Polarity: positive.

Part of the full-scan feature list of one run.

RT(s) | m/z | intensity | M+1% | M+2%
992 | 558.508 | 4.8e1 | - | -
993 | 664.676 | 1.1e2 | - | -
993 | 692.706 | 8.8e1 | - | -
993 | 659.624 | 7.3e1 | - | -
993 | 720.722 | 6.3e1 | - | -
993 | 716.697 | 5.4e1 | - | -
993 | 544.487 | 5.0e1 | - | -
993 | 561.507 | 4.5e1 | - | -
993 | 518.478 | 3.9e1 | - | -
993 | 186.155 | 2.2e1 | - | -
993 | 494.471 | 6.7e1 | - | -
993 | 265.977 | 5.6e1 | - | -
993 | 102.085 | 2.0e1 | - | -
993 | 786.738 | 1.5e1 | - | -
994 | 630.597 | 1.1e2 | - | -
994 | 556.563 | 5.7e1 | - | -
994 | 129.993 | 3.7e1 | - | -
994 | 543.462 | 2.6e1 | - | -
994 | 384.353 | 1.9e1 | - | -
994 | 588.547 | 1.0e2 | - | -
994 | 629.568 | 6.7e1 | - | -
994 | 641.585 | 4.9e1 | - | -
994 | 523.516 | 4.8e1 | - | -
994 | 407.324 | 3.4e1 | - | -
995 | 576.546 | 1.2e2 | - | -
995 | 686.658 | 8.5e1 | - | -
995 | 591.572 | 8.3e1 | - | -
995 | 530.467 | 4.0e1 | - | -
995 | 498.896 | 3.7e1 | - | -
995 | 644.619 | 1.1e2 | - | -
995 | 536.519 | 9.2e1 | - | -
995 | 577.545 | 8.5e1 | - | -
995 | 512.516 | 7.6e1 | - | -
995 | 677.659 | 7.4e1 | - | -
995 | 532.474 | 6.8e1 | - | -
995 | 508.481 | 6.3e1 | - | -
995 | 393.329 | 3.0e1 | - | -
996 | 664.662 | 1.0e2 | - | -
996 | 588.562 | 9.6e1 | - | -
996 | 540.554 | 9.0e1 | - | -
996 | 690.697 | 8.3e1 | - | -
996 | 714.690 | 5.5e1 | - | -
996 | 598.530 | 3.6e1 | - | -
996 | 621.611 | 1.1e2 | - | -
996 | 570.573 | 6.3e1 | - | -
996 | 504.470 | 3.5e1 | - | -
996 | 733.690 | 3.4e1 | - | -
996 | 497.482 | 3.2e1 | - | -
997 | 587.530 | 5.3e1 | - | -
997 | 601.548 | 4.8e1 | - | -
997 | 527.530 | 3.6e1 | - | -
997 | 129.987 | 3.1e1 | - | -
997 | 449.359 | 2.3e1 | - | -
998 | 619.604 | 8.5e1 | - | -
998 | 496.484 | 5.4e1 | - | -
998 | 685.641 | 4.9e1 | - | -
998 | 522.510 | 8.7e1 | - | -
998 | 551.526 | 6.8e1 | - | -
998 | 629.587 | 6.4e1 | - | -
998 | 689.667 | 6.1e1 | - | -
998 | 561.523 | 5.1e1 | - | -
998 | 699.641 | 4.9e1 | - | -
998 | 521.489 | 3.8e1 | - | -
999 | 565.551 | 9.9e1 | - | -
999 | 637.634 | 8.3e1 | - | -
999 | 586.547 | 6.2e1 | - | -
999 | 718.698 | 5.1e1 | - | -
999 | 476.422 | 2.3e1 | - | -
999 | 548.521 | 1.0e2 | - | -
999 | 553.544 | 6.9e1 | - | -
999 | 704.681 | 6.3e1 | - | -
999 | 729.678 | 3.2e1 | - | -
999 | 517.460 | 2.3e1 | - | -
1000 | 589.544 | 7.4e1 | - | -
1000 | 494.463 | 5.3e1 | - | -
1000 | 541.543 | 4.5e1 | - | -
1000 | 772.747 | 2.3e1 | - | -
1000 | 523.494 | 4.6e1 | - | -
1000 | 760.806 | 2.4e1 | - | -
1001 | 607.594 | 1.1e2 | - | -
1001 | 526.530 | 1.0e2 | - | -
1001 | 706.673 | 3.8e1 | - | -
1001 | 624.645 | 1.1e2 | - | -
1001 | 535.503 | 7.0e1 | - | -
1001 | 690.672 | 6.9e1 | - | -
1001 | 406.328 | 6.9e1 | - | -
1002 | 678.683 | 1.0e2 | - | -
1002 | 617.568 | 7.8e1 | - | -
1002 | 717.671 | 3.5e1 | - | -
1002 | 338.339 | 3.0e1 | - | -
1002 | 660.629 | 1.2e2 | - | -
1002 | 484.493 | 3.3e1 | - | -
1003 | 633.613 | 9.8e1 | - | -
1003 | 534.500 | 8.2e1 | - | -
1003 | 362.933 | 5.5e1 | - | -
1003 | 566.890 | 4.4e1 | - | -
1003 | 501.402 | 1.5e1 | - | -
1003 | 574.532 | 8.6e1 | - | -
1003 | 265.966 | 7.0e1 | - | -
1003 | 512.517 | 6.6e1 | - | -
1003 | 772.717 | 1.6e1 | - | -
1004 | 560.517 | 7.6e1 | - | -
1004 | 642.601 | 7.5e1 | - | -
1004 | 496.499 | 6.4e1 | - | -
1004 | 551.538 | 6.2e1 | - | -
1004 | 559.508 | 4.6e1 | - | -
1004 | 146.986 | 3.7e1 | - | -
1004 | 788.741 | 2.3e1 | - | -
1004 | 554.567 | 1.1e2 | - | -
1004 | 649.640 | 1.0e2 | - | -
1004 | 430.925 | 8.9e1 | - | -
1004 | 600.553 | 8.1e1 | - | -
1004 | 673.642 | 8.0e1 | - | -
1004 | 547.482 | 4.9e1 | - | -
1004 | 587.521 | 4.7e1 | - | -
1004 | 437.379 | 1.7e1 | - | -
1005 | 536.531 | 1.1e2 | - | -
1005 | 623.628 | 8.9e1 | - | -
1005 | 635.634 | 8.8e1 | - | -
1005 | 688.659 | 8.3e1 | - | -
1005 | 406.341 | 6.4e1 | - | -
1005 | 711.650 | 3.5e1 | - | -
1005 | 468.457 | 3.3e1 | - | -
1005 | 708.613 | 3.0e1 | - | -
1005 | 683.590 | 2.8e1 | - | -
1005 | 684.649 | 7.3e1 | - | -
1005 | 659.628 | 6.7e1 | - | -
1005 | 677.671 | 6.6e1 | - | -
1005 | 739.652 | 2.1e1 | - | -
1005 | 440.425 | 1.8e1 | - | -
1006 | 498.899 | 4.3e1 | - | -
1006 | 464.421 | 2.7e1 | - | -
1006 | 421.324 | 1.9e1 | - | -
1006 | 602.564 | 1.1e2 | - | -
1006 | 672.651 | 1.0e2 | - | -
1006 | 585.487 | 2.9e1 | - | -
1007 | 678.683 | 1.0e2 | - | -
1007 | 158.970 | 9.7e1 | - | -
1007 | 548.516 | 9.6e1 | - | -
1007 | 614.567 | 8.6e1 | - | -
1007 | 144.984 | 6.8e1 | - | -
1007 | 671.618 | 6.7e1 | - | -
1007 | 716.697 | 5.8e1 | - | -
1007 | 533.483 | 4.8e1 | - | -
1007 | 129.993 | 4.3e1 | - | -
1007 | 401.942 | 3.0e1 | - | -
1007 | 491.429 | 2.8e1 | - | -
1007 | 638.659 | 1.1e2 | - | -
1007 | 628.586 | 8.3e1 | - | -
1007 | 627.577 | 5.6e1 | - | -
1007 | 506.468 | 4.8e1 | - | -
1007 | 712.647 | 3.9e1 | - | -
1008 | 534.508 | 9.3e1 | - | -
1008 | 570.584 | 9.0e1 | - | -
1008 | 702.688 | 7.0e1 | - | -
1008 | 589.537 | 6.6e1 | - | -
1008 | 558.504 | 5.4e1 | - | -
1008 | 544.463 | 4.4e1 | - | -
1008 | 616.583 | 1.1e2 | - | -
1008 | 665.670 | 9.2e1 | - | -
1008 | 406.335 | 8.3e1 | - | -
1008 | 689.682 | 5.6e1 | - | -
1008 | 421.339 | 2.8e1 | - | -
1008 | 490.418 | 2.1e1 | - | -
1009 | 670.633 | 7.7e1 | - | -
1009 | 642.588 | 7.3e1 | - | -
1009 | 486.270 | 4.8e1 | - | -
1009 | 468.465 | 2.7e1 | - | -
1009 | 663.659 | 8.4e1 | - | -
1009 | 586.535 | 7.4e1 | - | -
1009 | 703.673 | 5.6e1 | - | -
1009 | 732.716 | 5.3e1 | - | -
1009 | 714.684 | 4.9e1 | - | -
1009 | 543.458 | 3.4e1 | - | -
1010 | 537.171 | 1.1e2 | - | -
1010 | 548.521 | 1.0e2 | - | -
1010 | 553.552 | 7.5e1 | - | -
1010 | 615.556 | 7.4e1 | - | -
1010 | 538.171 | 6.8e1 | - | -
1010 | 464.418 | 2.2e1 | - | -
1010 | 688.685 | 9.1e1 | - | -
1010 | 746.744 | 4.1e1 | - | -
1010 | 782.766 | 2.5e1 | - | -
1011 | 617.573 | 8.9e1 | - | -
1011 | 682.660 | 6.6e1 | - | -
1011 | 674.660 | 1.1e2 | - | -
1012 | 526.532 | 9.8e1 | - | -
1012 | 686.660 | 9.1e1 | - | -
1012 | 706.712 | 8.0e1 | - | -
1012 | 684.645 | 7.8e1 | 71 | -
1012 | 508.495 | 6.5e1 | - | -
1012 | 641.581 | 6.3e1 | - | -
1012 | 498.496 | 5.6e1 | - | -
1012 | 624.630 | 1.2e2 | - | -
1012 | 652.671 | 1.1e2 | - | -
1012 | 678.692 | 1.1e2 | - | -
1012 | 524.517 | 1.1e2 | - | -
1012 | 394.306 | 1.0e2 | - | -
1012 | 672.640 | 9.6e1 | - | -
1012 | 531.447 | 6.5e1 | - | -
1013 | 664.672 | 1.2e2 | - | -
1013 | 628.589 | 8.2e1 | - | -
1013 | 486.499 | 2.8e1 | - | -
1013 | 449.364 | 2.1e1 | - | -
1013 | 579.575 | 9.6e1 | - | -
1013 | 647.629 | 9.3e1 | - | -
1013 | 265.967 | 7.8e1 | - | -
1013 | 561.514 | 7.4e1 | - | -
1013 | 702.894 | 3.7e1 | - | -
1014 | 658.629 | 1.2e2 | - | -
1014 | 617.576 | 9.0e1 | - | -
1014 | 657.602 | 8.7e1 | - | -
1014 | 668.630 | 7.9e1 | - | -
1014 | 510.495 | 7.8e1 | - | -
1014 | 600.555 | 7.3e1 | - | -
1014 | 720.708 | 6.2e1 | - | -
1014 | 506.483 | 5.6e1 | - | -
1014 | 520.491 | 5.6e1 | - | -
1014 | 528.549 | 3.4e1 | - | -
1014 | 147.932 | 2.2e1 | - | -
1014 | 602.562 | 1.1e2 | - | -
1014 | 619.590 | 9.3e1 | - | -
1014 | 690.685 | 9.3e1 | - | -
1014 | 623.613 | 9.3e1 | - | -
1014 | 642.600 | 8.5e1 | - | -
1014 | 530.470 | 4.1e1 | - | -
1014 | 529.439 | 2.5e1 | - | -
1014 | 466.447 | 2.4e1 | - | -
1015 | 593.576 | 1.1e2 | - | -
1015 | 629.576 | 7.2e1 | - | -
1015 | 718.723 | 6.1e1 | - | -
1015 | 519.467 | 4.1e1 | - | -
1015 | 493.443 | 3.1e1 | - | -
1015 | 588.553 | 1.0e2 | - | -
1015 | 536.526 | 1.0e2 | - | -
1015 | 526.525 | 9.3e1 | - | -
1015 | 574.540 | 9.1e1 | - | -
1015 | 534.500 | 8.2e1 | - | -
1015 | 699.649 | 6.5e1 | - | -
1015 | 627.579 | 6.5e1 | - | -
1015 | 710.668 | 6.0e1 | - | -
1015 | 496.486 | 5.1e1 | - | -
1015 | 102.091 | 1.8e1 | - | -
1016 | 645.601 | 9.4e1 | - | -
1016 | 600.544 | 7.8e1 | - | -
1016 | 673.645 | 7.5e1 | - | -
1016 | 521.495 | 4.3e1 | - | -
1016 | 103.958 | 2.1e1 | - | -
1016 | 785.755 | 1.6e1 | - | -
1016 | 510.503 | 6.5e1 | - | -
1016 | 149.026 | 2.1e1 | - | -
1017 | 630.590 | 8.8e1 | - | -
1017 | 715.681 | 4.3e1 | - | -
1017 | 772.754 | 2.5e1 | - | -
1017 | 734.778 | 4.8e1 | - | -
1017 | 716.702 | 4.8e1 | - | -
1017 | 146.986 | 4.5e1 | - | -
1017 | 514.530 | 2.9e1 | - | -
1017 | 906.845 | 2.3e1 | - | -
1018 | 579.556 | 7.8e1 | - | -
1018 | 553.549 | 5.6e1 | - | -
1018 | 689.644 | 4.6e1 | - | -
1019 | 700.662 | 7.6e1 | - | -
1019 | 374.309 | 1.1e2 | - | -
1019 | 282.279 | 8.1e1 | - | -
1019 | 339.653 | 5.7e1 | - | -
1019 | 229.202 | 5.0e1 | - | -
1019 | 681.627 | 4.5e1 | - | -
1019 | 170.158 | 2.4e1 | - | -
1020 | 339.515 | 8.0e1 | - | -
1020 | 408.319 | 6.6e1 | - | -
1020 | 339.148 | 6.5e1 | - | -
1020 | 175.152 | 4.6e1 | - | -
1020 | 198.187 | 4.9e1 | - | -
1020 | 304.306 | 4.5e1 | - | -
1021 | 249.180 | 4.4e1 | - | -
1021 | 532.449 | 3.4e1 | - | -
1021 | 542.467 | 1.8e1 | - | -
1022 | 531.473 | 4.1e1 | - | -
1022 | 482.451 | 3.2e1 | - | -
1022 | 647.631 | 1.1e2 | - | -
1022 | 535.497 | 6.6e1 | - | -
1022 | 736.730 | 4.8e1 | - | -
1022 | 733.736 | 2.6e1 | - | -
1022 | 170.098 | 2.3e1 | - | -
1023 | 637.629 | 1.1e2 | - | -
1023 | 640.617 | 9.8e1 | - | -
1023 | 629.563 | 8.0e1 | - | -
1023 | 706.712 | 7.9e1 | - | -
1023 | 627.553 | 5.7e1 | - | -
1023 | 504.461 | 4.2e1 | - | -
1023 | 265.972 | 1.0e2 | - | -
1023 | 679.678 | 8.7e1 | - | -
1023 | 443.343 | 6.3e1 | - | -
1023 | 641.593 | 5.9e1 | - | -
1024 | 642.598 | 1.0e2 | - | -
1024 | 551.540 | 9.8e1 | - | -
1024 | 685.648 | 6.4e1 | - | -
1024 | 699.640 | 6.4e1 | - | -
1024 | 774.767 | 4.6e1 | - | -
1024 | 146.985 | 4.5e1 | - | -
1024 | 490.424 | 3.6e1 | - | -
1024 | 686.657 | 1.1e2 | - | -
1024 | 368.394 | 8.9e1 | - | -
1024 | 586.534 | 8.7e1 | - | -
1025 | 591.567 | 1.2e2 | - | -
1025 | 510.500 | 9.7e1 | 53 | -
1025 | 492.467 | 5.1e1 | - | -
1025 | 775.785 | 3.0e1 | - | -
1025 | 704.697 | 1.1e2 | - | -
1025 | 413.269 | 1.1e2 | - | -
1025 | 597.616 | 9.7e1 | - | -
1025 | 603.571 | 9.3e1 | - | -
1025 | 520.497 | 8.9e1 | - | -
1025 | 496.484 | 8.4e1 | - | -
1025 | 702.668 | 8.1e1 | - | -
1025 | 671.626 | 8.0e1 | - | -
1025 | 707.719 | 5.7e1 | - | -
1026 | 565.550 | 1.1e2 | - | -
1026 | 520.490 | 8.4e1 | - | -
1026 | 570.561 | 7.1e1 | - | -
1026 | 746.748 | 6.0e1 | - | -
1026 | 509.481 | 5.1e1 | - | -
1026 | 504.456 | 4.4e1 | - | -
1026 | 129.987 | 4.4e1 | - | -
1026 | 479.422 | 3.5e1 | - | -
1026 | 537.918 | 3.2e1 | - | -
1026 | 690.688 | 1.2e2 | - | -
1026 | 665.667 | 9.9e1 | - | -
1026 | 698.664 | 7.7e1 | - | -
1026 | 744.746 | 6.3e1 | - | -
1026 | 544.481 | 5.6e1 | - | -
1026 | 441.299 | 5.1e1 | - | -
1026 | 838.827 | 4.5e1 | - | -
1026 | 449.401 | 2.1e1 | - | -
1027 | 654.635 | 1.1e2 | - | -
1027 | 567.567 | 1.1e2 | - | -
1027 | 546.500 | 8.5e1 | - | -
1027 | 683.633 | 7.0e1 | - | -
1027 | 728.702 | 6.8e1 | - | -
1027 | 571.480 | 4.2e1 | - | -
1027 | 577.545 | 9.6e1 | - | -
1027 | 700.673 | 9.5e1 | 71 | -
1027 | 673.629 | 8.5e1 | - | -
1027 | 629.573 | 8.1e1 | - | -
1027 | 427.309 | 3.1e1 | - | -
1028 | 798.760 | 2.5e1 | - | -
1028 | 657.615 | 9.3e1 | - | -
1028 | 687.663 | 8.3e1 | - | -
1028 | 706.505 | 5.8e1 | - | -
1028 | 639.529 | 2.8e1 | - | -
1029 | 659.610 | 1.1e2 | - | -
1029 | 706.708 | 9.8e1 | - | -
1029 | 701.419 | 7.9e1 | - | -
1029 | 587.529 | 6.9e1 | - | -
1029 | 497.480 | 3.8e1 | - | -
1029 | 678.696 | 1.1e2 | - | -
1029 | 605.569 | 1.1e2 | - | -
1029 | 614.559 | 1.1e2 | - | -
1029 | 642.600 | 9.1e1 | - | -
1029 | 508.481 | 8.0e1 | - | -
1029 | 777.548 | 8.0e1 | - | -
1029 | 1347.885 | 6.9e1 | - | -
1029 | 103.958 | 3.3e1 | - | -
1029 | 530.850 | 2.9e1 | - | -
1030 | 689.666 | 8.5e1 | - | -
1030 | 498.910 | 7.8e1 | - | -
1030 | 720.723 | 8.0e1 | - | -
1030 | 470.473 | 4.8e1 | - | -
1030 | 401.943 | 4.3e1 | - | -
1031 | 573.521 | 7.5e1 | - | -
1031 | 527.518 | 5.5e1 | - | -
1031 | 514.529 | 4.6e1 | - | -
1031 | 605.906 | 4.5e1 | - | -
1031 | 490.444 | 3.7e1 | - | -
1031 | 553.553 | 9.9e1 | - | -
1031 | 498.917 | 8.1e1 | - | -
1031 | 779.763 | 3.0e1 | - | -
1031 | 495.469 | 3.0e1 | - | -
1032 | 589.545 | 9.8e1 | - | -
1032 | 770.857 | 9.3e1 | - | -
1032 | 682.629 | 8.6e1 | - | -
1032 | 586.531 | 8.3e1 | - | -
1032 | 728.685 | 6.2e1 | - | -
1032 | 530.479 | 3.8e1 | - | -
1033 | 673.651 | 1.0e2 | - | -
1033 | 533.477 | 6.6e1 | - | -
1033 | 577.553 | 1.2e2 | - | -
1033 | 680.695 | 1.1e2 | - | -
1033 | 587.539 | 8.1e1 | - | -
1033 | 469.932 | 5.7e1 | - | -
1034 | 362.933 | 1.1e2 | - | -
1034 | 546.506 | 9.4e1 | - | -
1034 | 399.328 | 9.2e1 | - | -
1034 | 313.238 | 2.9e1 | - | -
1034 | 534.507 | 1.1e2 | - | -
1034 | 443.335 | 1.0e2 | - | -
1034 | 521.483 | 6.0e1 | - | -
1034 | 545.482 | 5.6e1 | - | -
1034 | 146.983 | 5.2e1 | - | -
